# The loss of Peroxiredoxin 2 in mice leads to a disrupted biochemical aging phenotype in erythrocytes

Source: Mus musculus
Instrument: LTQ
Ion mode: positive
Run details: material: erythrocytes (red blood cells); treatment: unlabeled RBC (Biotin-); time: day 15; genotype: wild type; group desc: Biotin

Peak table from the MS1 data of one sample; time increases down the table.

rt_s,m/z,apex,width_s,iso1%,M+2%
190,563.1,7.8e3,2,-,-
190,310.1,7.5e3,2,-,-
191,275.9,6.6e4,2,21,-
191,255.1,3.6e4,3,-,-
191,325.3,2.9e4,26,-,-
191,327.1,1.2e4,4,-,-
191,319.2,1.0e4,3,-,-
191,627.6,1.0e4,3,49,-
191,626.8,9.5e3,3,-,-
191,317.1,9.2e3,2,-,-
191,471.8,8.6e3,1,-,-
191,372.4,6.5e3,6,-,-
191,275.2,1.2e4,3,-,-
191,633.9,1.1e4,2,-,-
192,139.1,2.1e4,44,-,-
193,320.2,9.7e3,3,-,-
193,172.2,4.2e4,6,-,-
193,411.5,3.3e4,4,27,-
194,520.2,5.0e4,2,21,8
194,460.2,1.2e4,2,-,-
194,226.2,1.8e4,4,-,-
194,445.1,7.3e3,2,-,-
195,539.3,1.3e4,2,30,-
195,462.0,1.1e4,2,25,-
195,439.2,6.7e3,3,-,-
195,163.1,2.7e4,48,-,-
195,441.4,1.5e4,3,-,-
195,548.2,1.1e4,2,27,22
195,409.1,9.9e3,5,-,-
195,461.6,6.8e3,4,-,-
196,361.1,4.1e4,2,20,14
196,127.2,2.2e4,31,-,-
196,295.1,1.1e4,6,-,-
196,349.1,9.5e3,2,-,-
196,113.2,8.0e3,33,-,-
196,378.2,7.7e3,3,-,-
196,517.1,1.0e4,2,-,-
196,343.9,7.3e3,3,-,-
196,383.3,1.6e4,6,-,-
197,161.0,2.3e4,36,-,-
197,409.9,1.7e4,2,-,-
198,121.1,1.9e4,13,-,-
198,144.2,1.1e4,21,-,-
198,583.7,6.8e3,2,-,-
199,560.2,9.8e3,2,36,-
199,485.1,6.9e3,2,-,-
199,266.1,8.5e3,3,-,-
200,124.1,6.5e4,21,-,-
200,564.3,4.9e4,2,24,6
200,410.2,1.5e4,5,-,-
200,132.2,1.4e4,21,-,-
200,331.0,1.1e4,5,-,-
200,254.1,8.4e3,19,-,-
200,256.2,1.9e4,29,-,-
200,312.3,6.9e3,11,-,-
201,578.3,5.7e4,2,27,10
201,119.1,1.5e4,35,-,-
201,322.3,1.0e4,5,-,-
201,583.4,1.0e4,2,25,-
201,375.2,6.6e3,4,-,-
201,186.1,4.4e4,48,-,-
201,194.1,3.3e4,21,-,-
202,174.2,3.8e4,48,-,-
202,412.8,1.1e4,10,-,-
203,148.3,2.6e4,35,-,-
203,412.1,1.7e4,4,-,-
204,307.1,9.3e3,10,-,-
204,273.1,1.1e4,21,-,-
204,341.2,1.0e4,3,-,-
205,149.0,5.4e4,47,-,-
205,211.0,2.1e4,11,-,-
205,101.2,1.1e4,15,-,-
205,175.0,3.5e4,21,-,-
205,192.1,3.2e4,3,-,-
206,608.2,4.0e4,2,25,11
206,146.1,2.9e4,3,-,-
206,157.1,2.5e4,21,-,-
206,811.3,6.8e3,3,-,-
206,622.3,3.3e4,2,38,-
206,320.1,1.2e4,4,-,-
206,238.1,7.6e3,17,-,-
206,402.4,7.0e3,11,-,-
207,278.3,1.8e4,15,-,-
207,627.4,6.4e3,3,21,-
207,251.1,1.7e4,22,-,-
207,411.7,3.0e4,7,-,-
207,408.3,8.8e3,9,-,-
207,384.3,6.5e3,8,-,-
208,176.1,3.0e4,10,-,-
208,177.0,2.7e4,21,-,-
209,129.1,3.8e4,22,-,-
209,411.0,2.9e4,5,-,-
209,323.4,2.3e4,21,-,-
209,128.2,2.0e4,4,-,-
210,159.1,2.7e4,9,-,-
210,155.1,2.2e4,35,-,-
210,264.1,7.2e3,21,-,-
210,464.0,3.7e4,2,31,12
210,178.1,2.4e4,23,-,-
210,453.5,1.4e4,2,-,-
210,470.0,9.1e3,3,-,-
210,322.2,9.1e3,3,-,-
210,652.3,2.3e4,2,24,-
210,335.2,1.6e4,2,-,-
210,441.3,9.2e3,3,34,-
210,408.6,8.6e3,4,-,-
210,545.0,6.9e3,3,-,-
211,370.2,9.1e3,2,-,-
211,342.2,2.3e4,2,37,-
211,666.3,2.0e4,2,39,-
211,158.2,1.9e4,21,-,-
211,410.5,1.8e4,8,-,-
211,141.2,1.7e4,8,-,-
211,412.2,1.6e4,4,-,-
211,390.4,1.2e4,5,-,-
212,389.3,1.3e4,2,-,-
212,387.5,7.5e3,4,-,-
213,426.2,4.0e4,3,-,-
213,241.0,3.7e4,3,-,-
213,220.1,3.1e4,2,-,-
213,602.0,1.2e4,3,-,-
213,600.0,1.0e4,2,-,-
213,437.1,9.7e3,5,-,-
213,456.9,8.8e3,5,-,-
213,458.0,8.7e3,1,-,-
213,459.1,7.8e3,2,-,-
213,406.3,7.8e3,3,-,-
213,432.6,7.7e3,2,-,-
213,240.0,5.6e4,3,-,-
213,415.2,5.3e4,2,-,-
213,361.7,5.0e4,2,35,-
213,424.2,5.0e4,2,-,-
213,448.8,4.5e4,2,-,-
213,418.3,4.3e4,3,-,-
213,427.2,3.8e4,3,-,-
213,449.8,3.0e4,2,-,-
213,428.2,2.9e4,2,44,-
213,610.9,2.2e4,2,-,-
213,450.8,2.0e4,2,-,-
213,358.2,1.6e4,3,-,-
213,420.1,1.6e4,2,-,-
213,284.2,1.5e4,6,-,-
213,274.2,1.3e4,3,-,-
213,421.1,1.3e4,3,-,-
213,433.2,1.1e4,3,-,-
213,340.2,1.1e4,3,-,-
213,613.1,1.1e4,3,-,-
213,600.9,9.2e3,3,-,-
213,566.1,7.8e3,3,-,-
213,425.2,5.1e4,3,-,-
213,227.9,4.3e4,2,-,-
213,316.0,4.3e4,2,-,-
213,359.6,4.0e4,2,-,-
213,595.1,3.8e4,2,-,-
213,594.0,3.7e4,3,-,-
213,416.1,3.6e4,3,-,-
213,596.1,3.2e4,3,-,-
213,430.2,2.6e4,3,-,-
213,414.2,2.5e4,3,-,-
213,376.2,2.2e4,2,-,-
213,407.7,1.5e4,3,-,-
213,612.1,1.5e4,3,-,-
213,375.3,1.4e4,4,-,-
213,564.0,1.2e4,3,32,-
213,515.2,1.0e4,2,-,-
213,468.1,8.4e3,4,-,-
213,380.2,8.4e3,3,-,-
213,434.2,8.3e3,3,-,-
213,607.8,7.6e3,3,-,-
213,604.1,7.6e3,4,-,-
213,617.6,6.8e3,2,-,-
213,469.0,6.7e3,3,-,-
214,448.0,5.1e4,3,-,-
214,219.1,4.8e4,3,-,-
214,315.0,3.7e4,3,-,-
214,597.0,3.5e4,3,55,30
214,232.9,3.1e4,2,-,-
214,430.8,3.1e4,3,46,-
214,314.1,2.3e4,4,-,-
214,413.1,1.9e4,4,-,-
214,615.9,1.2e4,2,-,-
214,460.8,1.2e4,1,-,-
214,459.9,1.2e4,3,-,-
214,296.1,1.2e4,9,-,-
214,462.1,8.2e3,4,-,-
214,561.8,7.1e3,2,-,-
214,464.0,5.6e4,3,-,-
214,411.4,3.3e4,4,-,-
214,381.8,2.4e4,3,-,-
214,289.1,2.3e4,5,-,-
214,578.0,1.8e4,4,-,-
214,336.6,1.8e4,3,-,-
214,398.1,1.5e4,2,-,-
214,454.0,1.3e4,3,-,-
214,405.1,1.2e4,4,-,-
214,381.0,1.0e4,3,-,-
214,593.0,9.9e3,4,-,-
214,475.0,7.0e3,4,-,-
214,576.9,6.7e3,2,-,-
214,443.2,6.5e3,2,-,-
214,444.1,2.8e4,3,-,-
214,298.0,2.8e4,3,-,-
214,137.2,2.8e4,6,-,-
214,296.8,2.7e4,4,-,-
214,399.2,2.0e4,4,-,-
214,311.1,1.9e4,8,-,-
214,309.1,1.7e4,3,-,-
214,422.1,1.5e4,2,-,-
214,307.0,1.5e4,4,-,-
214,261.1,1.5e4,14,-,-
214,328.1,1.4e4,6,-,-
214,292.1,1.1e4,4,-,-
215,297.0,2.8e4,5,-,-
215,357.3,2.0e4,2,-,-
215,312.0,1.9e4,5,-,-
215,310.1,1.7e4,4,-,-
215,696.4,1.3e4,2,-,-
215,140.2,1.3e4,3,-,-
215,265.1,1.3e4,10,-,-
215,697.4,1.1e4,2,-,-
215,282.1,1.0e4,8,-,-
215,293.1,1.0e4,5,-,-
215,368.5,9.6e3,6,-,-
215,352.2,7.1e3,3,-,-
215,453.4,6.4e3,2,-,-
216,329.1,1.9e4,13,-,-
216,364.2,1.5e4,2,-,-
216,710.4,1.2e4,2,-,-
216,366.9,8.9e3,2,-,-
216,290.1,9.1e3,10,-,-
216,250.0,8.9e3,8,-,-
216,322.5,8.2e3,10,-,-
216,333.0,6.4e3,3,-,-
217,478.1,1.1e4,2,-,-
217,344.2,1.1e4,2,-,-
217,412.7,9.6e3,3,-,-
217,394.4,5.5e4,5,-,-
217,343.2,1.6e4,2,-,-
217,408.5,1.3e4,3,-,-
218,164.1,4.4e4,76,-,-
218,308.2,8.7e3,9,-,-
218,433.1,8.0e3,3,-,-
218,306.2,7.8e3,6,-,-
219,124.1,6.2e4,75,-,-
219,345.2,9.0e3,3,-,-
219,355.2,8.5e3,8,-,-
219,379.1,2.2e4,2,32,-
219,377.9,1.2e4,3,-,-
219,277.1,1.2e4,12,-,-
219,263.1,9.2e3,4,-,-
219,740.4,8.9e3,2,-,-
219,319.2,7.5e3,2,-,-
219,520.2,6.8e3,3,-,-
219,464.0,5.6e4,2,19,14
219,472.1,9.4e3,2,47,-
219,321.0,8.3e3,2,-,-
219,754.3,8.3e3,2,61,19
219,337.1,7.6e3,3,-,-
219,484.9,6.8e3,5,-,-
220,411.8,2.8e4,12,-,-
220,386.3,2.4e4,2,-,-
220,170.1,2.3e4,77,-,-
220,336.2,8.1e3,8,-,-
222,329.9,2.3e4,13,-,-
222,360.1,7.0e3,6,-,-
222,319.1,2.4e4,2,-,-
222,403.2,6.8e3,11,-,-
223,176.1,2.6e4,32,-,-
223,810.7,1.0e4,4,-,-
223,341.1,9.2e3,2,-,-
223,378.2,7.6e3,2,-,-
223,811.3,6.8e3,3,-,-
224,411.1,2.9e4,6,-,-
224,408.4,2.5e4,3,-,-
225,160.2,2.1e4,24,-,-
225,162.1,1.5e4,59,-,-
225,296.3,9.0e3,6,-,-
225,413.3,8.6e3,7,-,-
225,402.4,8.2e3,7,-,-
225,121.2,1.4e4,19,-,-
225,347.2,6.5e3,10,-,-
225,143.2,2.8e4,8,-,-
225,386.2,7.2e3,4,-,-
225,332.3,6.5e3,5,-,-
226,240.1,3.9e4,3,-,-
226,138.2,1.3e4,40,-,-
226,264.1,1.0e4,9,-,-
226,303.1,9.5e3,9,-,-
226,390.4,9.2e3,6,-,-
226,311.9,9.2e3,5,-,-
226,810.3,6.4e3,1,-,-
226,321.2,4.4e4,2,-,-
226,423.3,2.3e4,2,-,-
226,322.2,1.6e4,3,-,-
226,262.1,1.2e4,6,-,-
226,406.3,6.8e3,6,-,-
227,424.1,1.5e4,2,-,-
227,432.6,1.3e4,1,-,-
227,425.4,1.3e4,8,-,-
227,125.2,9.7e3,37,-,-
227,431.1,7.4e3,2,-,-
228,118.2,1.5e4,38,-,-
228,101.2,5.6e4,3,-,-
228,163.1,3.5e4,19,-,-
228,133.1,2.0e4,77,-,-
228,378.0,1.8e4,2,-,-
228,377.1,1.1e4,2,-,-
228,379.0,1.1e4,2,-,-
228,399.5,8.3e3,3,-,-
229,377.3,1.5e4,4,-,-
229,376.2,1.4e4,2,-,-
229,408.8,1.3e4,3,-,-
229,319.1,1.5e4,3,-,-
229,445.9,1.3e4,2,-,-
230,445.1,1.8e4,3,-,-
230,308.1,1.2e4,3,-,-
230,443.9,1.2e4,3,-,-
230,436.7,1.2e4,3,-,-
230,454.9,6.5e3,3,-,-
230,411.1,3.6e4,4,37,-
230,452.3,3.3e4,3,-,-
230,453.0,1.1e4,2,-,-
231,458.2,9.0e3,3,-,-
231,425.8,1.2e4,5,-,-
232,243.1,2.0e4,4,-,-
232,260.0,1.2e4,38,-,-
232,459.2,9.6e3,2,-,-
233,148.3,2.8e4,60,-,-
233,474.4,2.4e4,3,-,-
233,229.1,1.9e4,48,-,-
233,467.4,1.8e4,2,-,-
233,348.2,8.3e3,4,-,-
233,340.4,6.4e3,9,-,-
233,474.9,1.1e4,3,-,-
233,465.8,7.0e3,1,-,-
234,266.1,8.5e3,7,-,-
234,408.5,8.4e3,6,-,-
234,367.3,8.3e3,6,-,-
234,345.2,7.1e3,6,-,-
234,410.2,2.0e4,13,-,-
234,409.3,1.2e4,6,-,-
234,370.2,6.8e3,5,-,-
234,384.2,1.0e4,2,-,-
234,434.2,7.2e3,7,-,-
234,376.1,6.4e3,5,-,-
235,211.1,3.5e4,3,-,-
235,453.3,7.1e3,6,-,-
235,416.2,6.7e3,7,-,-
235,189.1,2.5e4,3,-,-
235,242.1,2.2e4,3,-,-
235,306.1,8.6e3,7,-,-
236,489.3,1.7e4,2,37,-
236,487.7,1.2e4,3,-,-
236,310.2,2.2e4,2,-,-
236,496.4,1.9e4,2,32,-
236,346.1,1.1e4,10,-,-
236,320.0,1.6e4,2,-,-
236,321.1,1.6e4,2,-,-
236,132.2,1.2e4,33,-,-
236,337.0,8.5e3,5,-,-
236,388.2,8.0e3,9,-,-
237,302.1,1.6e4,3,-,-
237,326.3,1.4e4,3,-,-
237,440.0,8.6e3,4,-,-
237,359.9,7.7e3,2,-,-
237,410.0,1.9e4,7,-,-
237,318.9,1.4e4,4,-,-
237,390.4,9.3e3,7,-,-
237,318.0,9.1e3,2,-,-
237,803.2,7.1e3,3,-,-
238,227.1,3.6e4,3,-,-
238,811.0,1.2e4,12,-,-
238,439.3,9.3e3,10,-,-
238,342.5,6.4e3,1,-,-
238,172.3,5.2e4,4,-,-
238,221.9,3.3e4,3,-,-
238,511.3,2.4e4,2,-,-
238,510.0,1.1e4,3,-,-
238,238.1,1.0e4,4,-,-
238,408.3,6.5e3,7,-,-
239,190.1,5.8e4,4,-,-
239,168.1,4.9e4,75,-,-
239,471.1,4.8e4,2,30,13
239,218.0,4.7e4,5,-,-
239,518.4,3.6e4,2,-,-
239,191.1,2.3e4,38,-,-
239,387.3,8.4e3,5,-,-
239,186.1,6.3e4,32,-,-
239,411.8,3.5e4,7,-,-
239,389.3,6.4e3,5,-,-
240,333.1,1.2e4,2,-,-
240,334.2,6.4e3,5,-,-
240,230.1,2.1e4,8,-,-
240,329.2,2.1e4,4,-,-
241,329.9,2.8e4,15,-,-
241,540.3,2.7e4,2,-,-
241,533.3,1.5e4,3,36,-
241,810.3,6.4e3,5,-,-
241,312.1,1.4e4,9,-,-
241,531.9,1.1e4,3,-,-
